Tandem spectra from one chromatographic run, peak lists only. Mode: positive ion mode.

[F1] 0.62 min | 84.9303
# 60-100%
84.9269

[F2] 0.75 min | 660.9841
# 60-100%
542.7368; 558.2970; 611.7566; 660.9887; 464.9933; 626.6036; 493.9085; 475.9854; 351.7052; 384.1909

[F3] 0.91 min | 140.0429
# 60-100%
140.0448
# 5-25%
121.9671; 97.9386; 83.0168; 116.9421; 97.9822; 116.9714; 107.9916
# 0-5%
123.1338

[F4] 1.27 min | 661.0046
# 60-100%
266.3226
# 25-60%
413.9570; 619.0660; 295.1773; 269.9281; 518.2710; 591.7267; 356.8237; 328.8190; 532.5964

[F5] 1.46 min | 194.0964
# 60-100%
194.0978
# 5-25%
135.0188; 148.9646; 84.9283; 119.9268; 112.9562; 168.0767; 155.9504; 130.9364; 152.0925

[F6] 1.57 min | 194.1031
# 60-100%
194.0994
# 5-25%
135.0160; 134.9185; 156.9442; 178.9465; 176.9888; 159.9745; 108.9601; 144.9578; 88.9245

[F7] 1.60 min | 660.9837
# 60-100%
423.3544; 463.3439; 491.9312; 534.7824; 568.3569
# 25-60%
476.8629; 393.9693; 218.9056; 280.8481; 595.3063

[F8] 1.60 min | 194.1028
# 60-100%
135.0200
# 25-60%
152.9342; 156.9457; 143.0832
# 5-25%
84.0104; 158.9698; 164.9633; 130.9747; 138.0349; 113.9148

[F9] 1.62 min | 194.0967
# 60-100%
135.0196; 136.0221
# 25-60%
141.9537; 130.9750; 146.9566; 180.8903
# 5-25%
183.0807

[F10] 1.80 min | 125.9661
# 60-100%
84.9279
# 5-25%
102.9433

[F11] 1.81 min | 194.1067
# 60-100%
135.0195
# 25-60%
153.0040; 178.9726
# 5-25%
154.9416; 185.0315; 164.9727; 170.9502; 134.9645

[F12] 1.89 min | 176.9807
# 60-100%
130.9757
# 25-60%
149.9917; 148.9864
# 5-25%
100.9607; 86.9931; 136.9114; 96.9314; 136.9926; 158.9465; 112.0557

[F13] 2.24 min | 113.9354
# 60-100%
113.9375
# 25-60%
90.9167
# 5-25%
100.9141

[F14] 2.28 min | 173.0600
# 60-100%
131.9787; 149.9905
# 25-60%
84.9280
# 5-25%
173.0587; 87.9831; 143.9826; 131.9020; 125.9589; 112.9272

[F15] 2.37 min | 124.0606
# 60-100%
124.0616
# 5-25%
99.9187; 106.0499; 105.9780; 78.9661; 122.0756
# 0-5%
111.1510

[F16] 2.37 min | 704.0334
# 60-100%
644.0124
# 25-60%
436.8683
# 5-25%
644.9978; 559.7256; 632.5764; 319.1744; 646.0049; 644.6653; 517.5048; 130.8590

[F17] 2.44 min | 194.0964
# 60-100%
194.0982
# 25-60%
135.0193
# 5-25%
164.9640; 87.0136; 134.9104; 177.9563; 136.9950; 148.9900; 130.9740
# 0-5%
109.0356

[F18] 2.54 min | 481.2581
# 60-100%
481.2636
# 5-25%
330.7747; 320.9309; 438.8466; 478.7670; 209.0085; 342.9001; 183.0022; 289.9983; 239.8355

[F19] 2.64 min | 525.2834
# 60-100%
525.2836
# 5-25%
268.8816; 210.0975; 482.8561; 421.1822; 285.1670; 404.7831; 460.9073; 484.7926; 487.0328

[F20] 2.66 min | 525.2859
# 60-100%
525.2853
# 5-25%
334.8720; 452.0024; 263.9781; 430.3578; 488.9390; 245.0828; 472.9342; 491.1290; 296.8302

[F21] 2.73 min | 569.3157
# 60-100%
569.3121
# 5-25%
545.9126; 566.7364; 197.0034; 503.3439; 513.1326; 514.9239; 202.8275; 306.9298; 256.9330

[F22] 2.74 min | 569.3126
# 60-100%
569.3129
# 5-25%
90.9462; 386.1604; 320.0662; 419.4236; 266.8214; 299.0171; 529.0123; 230.1103; 451.0115

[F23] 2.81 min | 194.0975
# 60-100%
194.1005
# 5-25%
171.0221; 132.9407; 99.9590; 160.0553; 138.0409; 136.9158; 148.0477; 130.9739; 138.9782

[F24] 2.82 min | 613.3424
# 60-100%
613.3395
# 5-25%
611.2729; 136.0538; 516.0624; 611.3439; 337.0615; 363.9487; 509.4829; 251.1116; 253.0701

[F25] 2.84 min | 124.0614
# 60-100%
124.0620
# 5-25%
113.9352; 84.9284; 108.9084; 99.9189; 114.9303; 115.9181

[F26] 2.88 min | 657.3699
# 60-100%
657.3639
# 5-25%
555.4799; 561.0417; 158.9411; 324.9062; 349.7513; 477.8140; 244.9610; 282.9174; 456.8764

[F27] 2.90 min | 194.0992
# 60-100%
194.0995
# 5-25%
164.9682; 134.9393; 135.0216; 108.9320; 150.9644; 152.9226; 130.9716; 120.0538; 84.9253

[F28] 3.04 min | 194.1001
# 60-100%
194.0984
# 5-25%
135.0211; 161.9747; 134.0680; 118.8945; 130.9767; 153.1101; 116.9117; 117.9673; 121.9535

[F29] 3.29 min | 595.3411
# 60-100%
595.3439
# 25-60%
345.1674; 470.2585
# 5-25%
220.8845; 203.2374; 226.9438; 363.0804; 548.9488; 212.1246; 293.8022

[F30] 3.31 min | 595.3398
# 60-100%
595.3477
# 5-25%
345.1683; 166.0614; 346.1819; 108.0530; 192.9682; 587.7818; 268.8222; 535.1010; 440.6572

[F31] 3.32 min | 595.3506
# 60-100%
595.3432
# 25-60%
470.2615
# 5-25%
343.1565; 345.1671; 346.1729; 575.7455; 310.1142; 542.6182; 515.5339; 263.0288

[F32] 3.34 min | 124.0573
# 60-100%
124.0593
# 5-25%
83.0327; 81.9052; 116.9445; 101.9921
# 0-5%
114.9361

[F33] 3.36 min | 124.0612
# 60-100%
124.0595
# 5-25%
84.9281; 81.9137; 113.9386; 90.9154; 99.9234

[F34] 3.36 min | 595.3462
# 60-100%
595.3519
# 25-60%
470.2619
# 5-25%
345.1667; 511.2845; 326.9257; 337.7830; 487.9779; 524.0822; 180.0837; 286.1480

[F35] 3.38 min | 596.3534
# 60-100%
345.1664; 470.2615; 596.3488
# 5-25%
166.0667; 180.0796; 445.0078; 521.8624; 328.8638; 593.2303; 130.9799

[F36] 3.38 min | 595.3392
# 60-100%
595.3454
# 25-60%
345.1703; 470.2618
# 5-25%
471.2603; 180.0815; 344.8621; 490.1700; 155.0892; 122.0327; 497.0028

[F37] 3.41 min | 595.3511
# 60-100%
470.2608; 345.1761
# 25-60%
204.0522
# 5-25%
212.1144; 272.9105; 254.8820; 285.1569; 284.1408; 127.0665; 291.0653

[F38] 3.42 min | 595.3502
# 60-100%
595.3544; 345.1715
# 25-60%
470.2642
# 5-25%
346.1818; 166.0636; 285.1532; 468.2503; 549.1742; 411.9769; 524.9387

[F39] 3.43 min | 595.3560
# 60-100%
595.3529
# 25-60%
345.1701; 470.2635
# 5-25%
503.4457; 285.1451; 276.8693; 488.0262; 344.1592; 346.1660; 443.4080

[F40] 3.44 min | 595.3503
# 60-100%
595.3475
# 25-60%
345.1719
# 5-25%
470.2560; 529.8925; 166.0647; 346.1772; 593.3373; 347.0885; 286.8600; 222.9225

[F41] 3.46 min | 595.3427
# 60-100%
595.3484
# 25-60%
345.1706; 470.2642
# 5-25%
471.2645; 180.0819; 593.3619; 272.1436; 491.9792; 532.9718; 198.0978

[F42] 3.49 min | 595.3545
# 60-100%
595.3467
# 25-60%
470.2614; 345.1696
# 5-25%
166.0628; 471.2642; 593.3340; 219.9368; 346.1698; 442.0495; 347.1721

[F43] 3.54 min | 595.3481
# 60-100%
595.3516
# 25-60%
345.1690; 470.2593
# 5-25%
346.1689; 471.2611; 166.0646; 285.1471
# 0-5%
213.1176; 343.1576; 272.1350

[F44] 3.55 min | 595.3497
# 60-100%
595.3492
# 25-60%
470.2608; 345.1735
# 5-25%
471.2627; 346.1710; 166.0638; 285.1494; 344.1649
# 0-5%
303.1583; 180.0805

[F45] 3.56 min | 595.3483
# 60-100%
595.3494
# 25-60%
470.2597; 345.1700
# 5-25%
471.2668; 346.1713
# 0-5%
166.0650; 285.1479; 344.1640; 347.1750; 180.0812

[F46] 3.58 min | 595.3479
# 60-100%
595.3485
# 25-60%
345.1707
# 5-25%
470.2601; 346.1765; 471.2585; 166.0644
# 0-5%
272.1385; 303.1637; 347.1750; 472.2715

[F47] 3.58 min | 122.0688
# 60-100%
122.0694
# 5-25%
113.9358; 97.9824; 117.9064; 98.9569; 99.9145
# 0-5%
81.9066

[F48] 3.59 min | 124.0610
# 60-100%
124.0610
# 5-25%
97.9599
# 0-5%
81.9804; 84.9297; 117.9353; 102.9187; 74.9765

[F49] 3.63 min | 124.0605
# 60-100%
124.0623
# 5-25%
84.9305; 84.0483; 83.0277; 115.9219; 113.9357

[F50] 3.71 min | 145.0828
# 60-100%
121.9929; 103.9809
# 25-60%
84.9285
# 5-25%
97.9618; 143.0294; 133.0078; 131.9906; 101.9464; 76.9729; 102.9382

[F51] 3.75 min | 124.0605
# 60-100%
124.0608
# 5-25%
84.9290; 113.9355; 122.0706
# 0-5%
121.9899; 100.9166; 84.0261

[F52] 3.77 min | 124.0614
# 60-100%
124.0616
# 5-25%
115.9167; 83.0288; 117.9299; 113.9342
# 0-5%
105.0421; 105.9758

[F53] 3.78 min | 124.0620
# 60-100%
124.0606
# 5-25%
84.9280; 83.0313; 84.9165; 102.9206; 86.9939; 115.9158

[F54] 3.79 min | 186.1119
# 60-100%
163.0923; 145.0794
# 25-60%
186.1125; 127.0670
# 5-25%
181.1079; 74.9946; 128.0697; 164.0922; 89.0121; 146.0830

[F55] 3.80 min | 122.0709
# 60-100%
122.0704
# 25-60%
99.9188
# 5-25%
113.9349; 106.0363; 109.9142; 97.9840; 92.9902; 100.9728

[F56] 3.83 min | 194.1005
# 60-100%
194.0972
# 25-60%
135.0182
# 5-25%
132.9718; 85.0707; 151.9240; 138.9864; 165.9021; 171.9473; 84.9280; 119.0590

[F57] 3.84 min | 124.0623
# 60-100%
124.0608
# 5-25%
84.9293; 100.9119; 83.0297
# 0-5%
90.9143

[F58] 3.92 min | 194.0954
# 60-100%
194.0983
# 5-25%
135.0189; 179.9650; 185.0060; 179.0893; 130.9767

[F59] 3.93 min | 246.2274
# 60-100%
246.2265
# 25-60%
124.0618
# 5-25%
227.1676; 236.9527
# 0-5%
190.0020; 209.9501; 175.1359; 203.9682; 228.0923; 206.0680

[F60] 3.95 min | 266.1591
# 60-100%
266.1580
# 5-25%
255.9960; 187.0625; 214.0865; 208.0365; 205.0266; 234.9366; 254.0330; 135.0567; 162.9133

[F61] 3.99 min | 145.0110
# 60-100%
103.9788
# 25-60%
121.9924
# 5-25%
98.9548; 84.9293; 106.9809; 133.9886
# 0-5%
134.9795; 86.9968

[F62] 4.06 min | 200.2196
# 60-100%
200.2195
# 5-25%
157.9808; 151.0076; 187.0925; 175.9678; 159.0329; 159.0468; 174.9780; 176.0041; 192.9239

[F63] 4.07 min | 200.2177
# 60-100%
200.2188
# 5-25%
158.9550; 158.9384; 177.9557; 140.9375; 146.9480; 181.9642; 179.9457; 161.9456; 180.9338

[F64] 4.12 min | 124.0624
# 60-100%
124.0611
# 5-25%
109.9169

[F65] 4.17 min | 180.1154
# 60-100%
180.1143
# 25-60%
123.0168
# 5-25%
120.0537; 130.9788; 84.9264; 125.9623; 125.9401; 134.9760; 163.1336; 139.0601

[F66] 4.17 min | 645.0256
# 60-100%
329.9182; 586.8597; 556.6476; 565.2153; 619.6487; 178.0307; 379.1902; 186.9048; 324.9562; 600.9915

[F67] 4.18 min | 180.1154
# 60-100%
180.1150
# 5-25%
158.9425; 134.8735; 84.9285; 164.0153; 161.0664; 138.9839; 157.9539; 116.9027; 130.9722

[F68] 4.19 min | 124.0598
# 60-100%
124.0609
# 5-25%
84.9313; 106.0432; 110.9933; 83.9748
# 0-5%
99.9210

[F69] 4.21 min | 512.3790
# 60-100%
142.0035
# 5-25%
473.9398; 143.0075; 488.9682; 127.0480; 97.0359; 131.9812; 303.9848; 456.8022; 347.0640

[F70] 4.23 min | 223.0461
# 60-100%
223.0467
# 25-60%
207.0150; 198.1250
# 5-25%
208.9903; 208.0181; 131.0119; 190.9908; 114.9406; 142.9060; 177.0362

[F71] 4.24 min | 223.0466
# 60-100%
223.0457
# 25-60%
207.0121; 199.9745
# 5-25%
208.9916; 208.0173; 192.9820; 188.1073; 140.9404; 180.9485; 111.0542

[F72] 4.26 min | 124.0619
# 60-100%
124.0595
# 5-25%
111.0165; 100.9160; 95.0622; 83.0303
# 0-5%
115.9200

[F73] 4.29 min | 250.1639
# 60-100%
250.1650
# 5-25%
244.9509; 209.0634; 222.9063; 237.0903; 152.9975; 130.9739; 145.0779; 232.9506; 156.0571

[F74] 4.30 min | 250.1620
# 60-100%
250.1635
# 5-25%
208.0955; 222.9308; 228.0605; 213.0397; 188.9399; 162.1496; 176.9518; 212.8975; 181.0660

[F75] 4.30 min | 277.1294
# 60-100%
277.1303
# 5-25%
175.0276; 230.9200; 207.0173; 224.7684; 194.9091; 203.9180; 208.1183; 177.1036; 194.8453

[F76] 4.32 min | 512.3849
# 60-100%
142.0021
# 5-25%
262.9602; 290.8764; 460.1588; 387.0764; 220.8911; 248.7916; 197.0893; 136.9730; 380.0517

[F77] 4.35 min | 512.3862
# 60-100%
142.0027
# 5-25%
369.3454; 431.9633; 449.1576; 426.8197; 243.9652; 453.3111; 482.3852; 160.9492; 301.0463

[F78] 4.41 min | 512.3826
# 60-100%
142.0018
# 5-25%
160.9760; 448.1591; 276.0343; 429.0835; 383.2262; 392.3418; 404.9927; 454.9402; 238.9920

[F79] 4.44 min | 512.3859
# 60-100%
142.0021
# 5-25%
137.1073; 115.0658; 209.0947; 474.0059; 86.0656; 311.9926; 142.1444; 446.9496; 392.1663

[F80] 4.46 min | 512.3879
# 60-100%
142.0025
# 5-25%
369.3537; 501.2238; 410.9893; 123.0518; 290.9095; 357.9982; 427.1173; 404.0526; 424.8502

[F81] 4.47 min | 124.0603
# 60-100%
124.0606
# 0-5%
113.9386; 116.9158; 90.9143; 81.0402; 115.9365; 115.9137

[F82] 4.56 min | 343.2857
# 60-100%
240.2186
# 5-25%
241.2211; 343.2874

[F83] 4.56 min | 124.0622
# 60-100%
124.0607
# 0-5%
100.9154; 113.9346; 84.9281; 90.9170; 99.9138

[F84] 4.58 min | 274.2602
# 60-100%
274.2594
# 5-25%
256.2491
# 0-5%
204.9473; 188.9471; 209.9566; 239.1074; 256.1094; 125.0353; 178.0600; 88.0056

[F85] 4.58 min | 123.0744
# 60-100%
113.9393; 123.0727
# 25-60%
74.9817; 80.9923; 110.9229

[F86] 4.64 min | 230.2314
# 60-100%
230.2316
# 5-25%
189.0954; 165.0759; 171.0692; 115.0479; 123.0586; 109.0731; 130.9780; 211.1190; 215.9463

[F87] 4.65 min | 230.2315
# 60-100%
230.2324
# 5-25%
165.1086; 207.0129; 184.9428; 197.1175; 85.0660; 156.9500; 81.9933; 142.9501; 212.9481

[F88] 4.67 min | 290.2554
# 60-100%
290.2559
# 25-60%
242.2334
# 5-25%
246.0696; 193.9868; 118.0623; 248.8833; 238.8917; 95.0522; 90.9442; 179.9625

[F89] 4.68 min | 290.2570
# 60-100%
290.2599
# 25-60%
242.2299
# 5-25%
230.9626; 190.9988; 278.0771; 267.0005; 123.0231; 288.2764; 115.0095; 84.0514

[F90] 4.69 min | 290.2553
# 60-100%
290.2568
# 25-60%
242.2308
# 5-25%
214.9089; 122.0564; 118.0610; 131.0065; 138.9809; 93.0409; 90.9454; 166.9559

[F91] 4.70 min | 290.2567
# 60-100%
290.2571
# 5-25%
122.0545; 242.2343; 256.0239; 244.9619; 84.9303; 90.9509; 196.8899
# 0-5%
241.0646; 256.2260

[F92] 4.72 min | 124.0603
# 60-100%
124.0608
# 5-25%
84.9307
# 0-5%
80.0119; 77.0032; 113.9329; 117.9295; 81.9025; 115.9380; 82.9455; 106.0371

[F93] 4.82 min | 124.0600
# 60-100%
124.0606
# 5-25%
84.9311
# 0-5%
80.0219

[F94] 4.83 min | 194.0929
# 60-100%
135.0168
# 25-60%
181.9872; 109.8991; 107.0243; 170.1535; 116.9365; 152.9229; 178.9706; 131.0592; 171.0112

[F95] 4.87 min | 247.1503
# 60-100%
124.0613
# 25-60%
247.1531; 125.0654
# 5-25%
148.0668; 185.9003; 103.9819; 82.9478; 213.9507; 169.0669; 201.0400

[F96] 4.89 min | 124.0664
# 60-100%
84.9284
# 25-60%
83.0286; 105.9751
# 5-25%
113.9353; 81.9054

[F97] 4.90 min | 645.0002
# 60-100%
137.0010; 269.0989; 282.9553
# 25-60%
642.0671; 250.1304; 532.9671; 163.9133; 248.2369; 596.8344; 412.9763

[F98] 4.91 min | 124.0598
# 60-100%
124.0607
# 0-5%
99.9206; 90.9170; 108.9844; 96.0120; 119.9115; 100.9225; 113.9396; 83.0302; 111.9117

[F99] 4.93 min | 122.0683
# 60-100%
122.0711
# 5-25%
99.9185; 81.9057; 107.0381; 79.0223
# 0-5%
118.9243; 113.9318

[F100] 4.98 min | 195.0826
# 60-100%
195.0861; 135.0178
# 25-60%
95.0200; 177.0767; 193.0589; 134.0425; 167.0598; 174.0837; 82.9513; 181.0771

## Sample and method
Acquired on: maXis
Run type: blank
Project: 20200205 FecalKit LCMS Evaluation
Tags: fecal, swabs
MassIVE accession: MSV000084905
